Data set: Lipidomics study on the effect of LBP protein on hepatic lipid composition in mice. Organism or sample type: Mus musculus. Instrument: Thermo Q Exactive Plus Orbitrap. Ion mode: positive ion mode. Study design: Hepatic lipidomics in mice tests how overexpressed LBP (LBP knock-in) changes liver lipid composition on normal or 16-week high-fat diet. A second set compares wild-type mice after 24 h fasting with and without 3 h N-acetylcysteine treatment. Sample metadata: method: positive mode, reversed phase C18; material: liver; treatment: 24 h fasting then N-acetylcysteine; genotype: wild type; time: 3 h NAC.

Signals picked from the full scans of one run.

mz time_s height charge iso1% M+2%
713.5898 665 1.3e6 - - -
1207.0535 666 7.5e6 1 57 31
793.6134 666 4.7e6 1 74 24
768.5881 666 1.3e6 - - -
856.6780 666 1.2e6 - - -
1234.0165 667 2.8e6 1 104 52
780.6255 667 2.3e6 1 48 -
680.4792 667 1.6e6 - - -
664.4561 667 1.6e6 - - -
721.5923 667 8.6e5 - - -
680.5653 667 6.5e5 - - -
664.5867 668 1.3e7 1 46 15
1260.0318 668 1.2e7 1 70 36
637.5084 668 2.5e6 - - -
852.6454 668 2.1e6 1 57 -
644.5957 668 1.2e6 - - -
838.5576 668 8.4e5 - - -
358.3672 668 6.8e5 - - -
265.2520 668 6.3e5 - - -
776.6144 669 6.4e6 1 50 -
564.5343 669 1.0e6 - - -
754.5737 670 6.7e6 - - -
274.2734 670 1.3e6 - - -
782.6489 671 1.6e6 - - -
847.6865 671 1.0e6 - - -
795.5684 671 8.6e5 - - -
703.5742 671 8.6e5 - - -
832.6620 671 7.7e5 - - -
712.5868 672 4.5e6 1 58 -
605.5503 672 4.3e6 1 41 -
1492.1292 672 3.7e6 1 97 54
665.5098 672 2.2e6 1 46 -
774.6580 672 1.8e6 - - -
648.5550 672 1.8e6 1 58 -
878.8129 672 1.5e6 - - -
848.7673 672 1.1e6 - - -
1514.1122 672 8.7e5 1 84 -
569.5673 672 7.6e5 - - -
922.7838 672 7.0e5 - - -
592.5659 673 1.0e7 1 50 10
822.5988 673 8.0e6 1 49 -
874.6666 673 6.9e6 1 63 17
766.5733 673 5.6e6 1 47 -
787.6664 673 5.5e6 1 36 -
778.6177 673 4.6e6 1 50 -
574.5545 673 4.4e6 1 48 24
716.5563 673 9.6e5 - - -
780.5886 674 5.9e6 1 55 -
600.5717 674 4.5e6 1 50 -
738.6238 674 2.7e6 1 46 -
614.5480 674 2.2e6 1 47 -
642.5417 674 6.5e5 - - -
539.4455 674 6.2e5 - - -
640.5635 675 4.5e6 1 46 -
714.6006 675 1.6e6 1 44 -
645.5450 675 1.6e6 1 38 -
783.6324 675 1.2e6 - - -
690.6033 675 1.2e6 - - -
700.5621 675 8.6e5 1 58 -
879.8183 675 6.9e5 - - -
269.2105 675 6.6e5 - - -
667.5270 676 7.7e6 1 39 11
691.5266 676 6.5e6 1 43 12
523.4502 676 5.0e6 1 46 8
541.4608 676 4.4e6 1 43 -
870.6325 676 2.8e6 1 67 -
710.5927 676 2.7e6 1 42 -
707.5018 676 1.2e6 - - -
715.5481 676 7.9e5 - - -
1484.9176 678 8.5e6 1 81 39
586.5190 678 4.0e6 1 40 -
902.8141 678 2.9e6 1 56 -
1501.9442 678 2.9e6 1 81 35
1506.8994 678 2.0e6 1 83 39
926.8132 678 1.6e6 1 53 -
904.8279 678 1.5e6 - - -
563.4425 678 1.5e6 1 50 -
928.8304 678 1.3e6 1 51 -
924.7986 678 1.2e6 1 56 -
819.6931 678 7.3e5 1 52 -
870.7544 678 6.5e5 1 51 -
746.6054 679 6.0e6 1 48 -
818.6399 679 4.7e6 1 47 12
676.5296 679 2.6e6 1 46 -
681.4843 679 1.3e6 - - -
660.5089 679 8.8e5 - - -
808.6641 680 1.1e7 1 48 16
644.5973 680 7.7e6 1 48 10
830.6461 680 4.2e6 1 54 -
853.6769 680 2.9e6 1 41 -
626.5869 680 2.7e6 1 50 -
798.5948 680 2.1e6 1 61 29
990.7446 680 1.8e6 1 72 -
790.6558 680 1.4e6 1 54 -
200.1643 680 1.0e6 - - -
804.5494 680 9.3e5 1 55 -
756.5880 680 9.2e5 1 57 -
628.6012 680 9.1e5 1 34 -
736.6089 680 7.0e5 1 75 -
200.1702 680 6.3e5 - - -
835.6641 681 3.2e6 1 49 18
666.5786 681 2.7e6 1 53 -
833.5830 681 1.9e6 - - -
900.6824 681 1.9e6 1 66 -
824.6115 681 1.8e6 1 54 20
780.5501 681 1.3e6 1 53 -
828.5495 681 8.2e5 - - -
648.5557 682 5.9e6 1 39 8
932.7013 682 1.2e6 1 62 -
669.4844 682 6.4e5 - - -
827.6592 683 2.1e6 - - -
653.5111 683 2.1e6 1 37 -
683.5007 683 1.7e6 1 38 -
674.5714 683 1.1e6 1 53 -
856.5809 683 8.2e5 1 59 -
964.7285 683 6.7e5 - - -
830.6043 685 8.2e6 1 56 9
844.6146 685 3.3e6 1 53 -
772.6207 685 2.2e6 - - -
1265.8439 685 1.5e6 1 67 34
862.6271 685 8.1e5 1 64 -
840.6457 686 9.5e6 1 56 15
658.5765 686 4.0e6 1 36 -
878.6606 686 1.1e6 1 59 -
539.4450 686 1.0e6 1 57 -
579.4375 686 1.0e6 1 52 -
557.4554 686 8.6e5 - - -
201.1498 686 6.3e5 - - -
644.5610 687 8.0e6 1 51 10
627.5343 687 3.9e6 1 37 9
826.5707 687 3.8e6 1 55 -
602.5149 687 2.0e6 1 37 -
1584.1675 687 2.0e6 1 114 54
649.5163 687 1.9e6 1 37 -
792.6468 687 1.3e6 1 52 -
668.6545 687 1.0e6 - - -
201.1438 687 9.7e5 - - -
301.2281 687 8.7e5 - - -
825.6853 688 6.0e6 1 54 16
670.5768 688 3.5e6 1 44 16
802.5708 688 3.3e6 1 54 -
852.6451 688 2.2e6 - - -
829.6812 688 2.2e6 1 71 -
888.6437 688 1.4e6 1 52 19
653.5500 688 1.3e6 - - -
465.3444 688 9.2e5 - - -
580.5653 688 7.8e5 - - -
590.5479 689 6.4e6 1 43 -
770.6020 689 5.8e6 1 48 -
853.6788 689 2.0e6 - - -
675.5318 689 8.3e5 - - -
550.5553 689 7.8e5 - - -
612.6038 689 7.4e5 - - -
803.6643 690 4.6e6 1 42 -
754.5730 690 1.8e6 - - -
872.6481 693 9.1e5 1 44 -
1150.7878 693 6.3e5 - - -
850.6668 694 1.1e7 1 55 14
796.6196 694 2.1e6 1 56 -
1134.7866 694 1.8e6 1 60 -
664.6227 694 1.1e6 1 52 -
832.6215 694 1.0e6 1 67 -
707.5008 695 1.1e7 1 49 -
341.3044 695 8.3e6 1 25 -
712.5866 695 6.4e6 1 59 -
669.5455 695 5.0e6 1 48 -
385.2730 695 1.9e6 1 26 -
1206.7897 695 1.8e6 1 60 31
717.5440 695 1.3e6 1 56 -
1360.0622 695 1.1e6 1 85 52
1189.7628 695 9.9e5 1 71 -
311.2363 695 7.9e5 - - -
667.5274 697 4.3e6 - - -
846.6333 697 3.7e6 1 52 -
916.6777 697 2.3e6 1 72 27
844.6458 697 1.5e6 - - -
612.5925 697 9.2e5 1 52 -
860.6502 697 9.0e5 1 65 -
624.5559 698 1.1e7 1 40 9
629.5112 698 6.1e6 1 41 7
798.6357 698 3.6e6 - - -
1108.7704 698 1.7e6 1 73 -
828.5870 698 1.2e6 1 44 -
606.5821 698 1.0e6 - - -
645.4857 698 9.3e5 - - -
327.2887 698 7.2e5 - - -
562.5547 699 1.1e7 1 38 9
622.6130 699 8.8e6 1 41 7
602.5479 699 6.1e6 1 50 10
681.6872 699 1.2e6 1 51 -
620.5976 699 1.2e6 1 32 -
667.6708 699 8.3e5 - - -
650.5718 700 7.4e6 1 39 10
890.6617 700 4.7e6 1 58 -
876.6827 700 4.6e6 1 59 17
716.6152 700 4.0e6 1 55 39
709.5150 700 3.7e6 1 40 19
794.6415 700 1.9e6 - - -
671.5592 700 1.5e6 1 50 -
786.2545 700 1.4e6 - - -
785.2312 700 1.3e6 - - -
854.6637 700 1.0e6 1 62 -
671.5013 700 7.9e5 - - -
765.5754 700 7.7e5 - - -
655.5273 702 3.1e6 1 41 12
704.5558 702 1.9e6 1 39 -
827.6318 702 6.3e5 - - -
269.2258 703 1.1e7 1 24 -
744.6241 703 1.2e6 1 49 -
905.8336 703 7.3e5 1 73 -
541.4609 704 4.2e6 1 38 -
523.4503 704 4.1e6 1 41 -
586.5194 704 2.7e6 1 44 -
682.5766 704 1.8e6 1 48 -
796.6648 704 1.4e6 1 60 -
664.6225 704 1.4e6 1 49 -
409.3093 704 1.2e6 - - -
563.4428 704 1.2e6 - - -
267.2102 704 1.0e6 - - -
648.5195 705 1.2e7 1 45 8
625.4434 705 9.4e6 1 42 11
828.6898 705 5.2e6 1 48 17
798.5989 705 3.7e6 1 48 -
1227.8963 705 3.6e6 1 86 36
704.5843 705 2.0e6 1 46 -
1222.9410 705 1.9e6 - - -
690.5659 705 1.6e6 1 45 -
764.5714 705 1.4e6 - - -
829.6491 705 1.3e6 - - -
856.6777 705 1.0e6 1 68 -
676.5509 705 8.0e5 - - -
666.6387 705 7.4e5 - - -
632.5970 706 6.1e6 1 45 -
824.6135 706 5.2e6 1 52 22
802.5706 706 3.2e6 1 53 -
827.6702 706 2.9e6 - - -
654.5786 706 2.3e6 - - -
641.4172 706 2.2e6 1 42 -
614.5866 706 2.1e6 1 45 -
809.6489 706 1.2e6 - - -
770.6484 708 3.8e6 1 50 12
775.6704 708 3.6e6 1 57 -
803.6820 708 1.5e6 - - -
606.5807 708 1.4e6 - - -
651.5309 708 1.0e6 - - -
756.5889 708 9.1e5 1 61 -
752.6384 708 8.1e5 - - -
639.5712 708 7.6e5 - - -
851.6372 709 5.0e6 1 45 -
1593.2646 709 2.4e6 - - -
838.6275 709 1.9e6 - - -
646.5772 710 2.5e6 - - -
629.5493 710 2.4e6 - - -
551.5025 710 1.1e6 - - -
1604.3097 711 4.5e6 1 55 -
1649.3444 711 2.8e6 1 50 -
1631.3399 711 1.7e6 - - -
706.5759 711 1.4e6 - - -
795.6753 711 1.3e6 - - -
204.1702 711 6.7e5 - - -
203.6743 713 9.3e6 - - -
814.7572 713 6.9e6 - - -
814.5690 714 2.1e6 - - -
586.5408 715 2.5e6 - - -
819.6936 716 1.3e7 1 60 17
1574.3279 716 1.1e7 1 100 42
892.6777 716 5.0e6 1 62 -
361.2727 716 4.4e6 1 18 -
732.5885 716 4.3e6 1 28 -
301.2151 716 1.5e6 - - -
1404.1690 716 1.2e6 - - -
690.6022 717 4.7e6 1 38 -
683.5001 717 3.9e6 1 42 -
301.2279 717 3.1e6 - - -
627.5341 717 2.2e6 - - -
287.2360 717 1.9e6 - - -
595.5295 717 1.7e6 - - -
808.6210 717 1.6e6 - - -
688.5851 718 1.2e7 1 39 -
577.5173 718 6.1e6 1 36 -
313.2729 718 4.4e6 - - -
633.4850 718 2.1e6 - - -
714.6018 718 1.6e6 - - -
617.5113 720 1.2e7 1 40 11
825.6214 720 2.2e6 - - -
818.6031 720 1.2e6 - - -
866.6618 721 1.0e7 1 52 -
756.5888 721 7.5e6 1 47 -
839.6994 721 6.6e6 1 47 14
653.5722 721 9.1e5 - - -
1238.0480 722 2.4e6 1 72 -
541.4603 722 1.2e6 - - -
845.7097 722 1.2e6 1 67 -
687.5747 722 8.1e5 - - -
621.5454 723 7.1e6 1 44 -
1266.0699 723 3.0e6 - - -
594.5823 723 1.8e6 - - -
688.6113 723 1.7e6 - - -
762.6351 723 1.4e6 - - -
523.4505 723 1.4e6 - - -
664.4573 723 1.2e6 - - -
763.6394 723 1.1e6 - - -
1288.0619 723 9.7e5 1 99 -
569.4917 723 9.4e5 - - -
1430.1854 723 8.8e5 1 128 -
824.6523 723 8.0e5 - - -
1457.2016 723 7.7e5 - - -
782.5680 724 6.8e6 - - -
787.6049 724 5.0e6 - - -
874.7836 724 4.4e6 1 52 -
582.5811 724 3.4e6 1 48 -
872.7692 724 3.1e6 1 67 -
900.7993 724 2.8e6 1 54 -
552.5705 724 2.8e6 1 39 -
899.7879 724 1.5e6 - - -
827.6689 724 1.3e6 - - -
848.7676 724 1.1e6 - - -
693.5639 724 1.0e6 - - -
836.6091 724 9.8e5 - - -
785.5851 724 9.4e5 - - -
864.6836 724 9.0e5 - - -
601.5187 724 8.1e5 - - -
602.5190 724 6.5e5 - - -
763.6007 724 6.3e5 - - -
811.6028 725 6.7e6 - - -
900.6832 725 2.9e6 1 61 -
902.8131 725 2.0e6 - - -
896.7684 725 1.5e6 - - -
809.5856 725 1.2e6 - - -
750.5567 725 7.0e5 - - -
828.5508 725 6.5e5 - - -
868.6763 727 5.0e6 1 54 15
771.6369 727 4.7e6 1 50 21
832.5827 727 1.4e6 1 49 -
780.5503 727 1.1e6 1 46 -
926.8128 727 1.0e6 - - -
928.8300 727 8.6e5 - - -
924.7993 727 8.4e5 - - -
905.8341 727 6.9e5 - - -
652.6240 728 2.7e6 1 46 -
610.6138 728 8.6e5 - - -
874.6669 729 5.2e6 1 58 -
712.6084 729 2.6e6 1 47 -
700.5877 729 1.7e6 - - -
793.5562 729 1.0e6 - - -
850.7827 729 8.6e5 - - -
1122.7794 729 7.5e5 - - -
804.5499 729 6.4e5 - - -
669.5423 730 1.2e7 1 45 10
758.6049 730 1.2e7 1 44 -
1264.0601 730 8.7e6 1 90 41
685.5167 730 2.3e6 1 45 -
1290.0764 730 1.9e6 1 73 36
711.5144 730 8.9e5 - - -
820.6196 730 6.6e5 - - -
642.5793 731 1.0e7 1 41 -
748.5842 731 9.1e6 1 42 10
621.5459 731 5.9e6 1 48 14
629.5502 731 2.7e6 1 45 -
611.6091 731 2.3e6 1 45 -
1263.1142 731 1.8e6 - - -
647.5602 731 1.7e6 1 57 -
367.3200 731 1.7e6 - - -
745.6215 731 1.6e6 - - -
806.6054 731 1.4e6 1 51 -
692.6176 731 1.4e6 1 46 -
263.2365 731 1.3e6 - - -
770.5614 731 1.1e6 - - -
722.7201 731 1.0e6 - - -
411.3982 731 9.2e5 - - -
738.6244 731 8.6e5 - - -
1204.7757 731 8.5e5 - - -
653.6559 731 8.4e5 - - -
310.3097 731 7.7e5 - - -
665.6564 731 7.3e5 - - -
849.7711 731 7.0e5 - - -
922.7829 731 6.6e5 - - -
588.5322 731 6.3e5 - - -
842.6617 732 7.6e6 1 60 18
746.6051 732 2.8e6 1 46 -
667.6709 732 2.5e6 1 57 -
696.5924 732 1.6e6 - - -
721.7175 732 1.4e6 - - -
796.5823 732 1.1e6 1 44 -
897.7721 732 1.0e6 - - -
707.7026 732 1.0e6 1 54 -
836.5427 732 8.9e5 - - -
904.6753 732 8.9e5 - - -
466.4978 732 8.0e5 - - -
974.7481 732 7.9e5 1 53 -
506.4715 734 7.4e6 1 35 10
1237.0993 734 5.5e6 1 85 38
695.7019 734 4.5e6 1 52 -
681.6865 734 3.2e6 1 62 -
800.6149 734 3.0e6 1 60 -
632.5375 734 2.0e6 1 47 -
274.2734 734 1.9e6 - - -
1211.1425 734 1.8e6 - - -
558.5601 734 1.3e6 1 42 -
267.2103 734 9.8e5 - - -
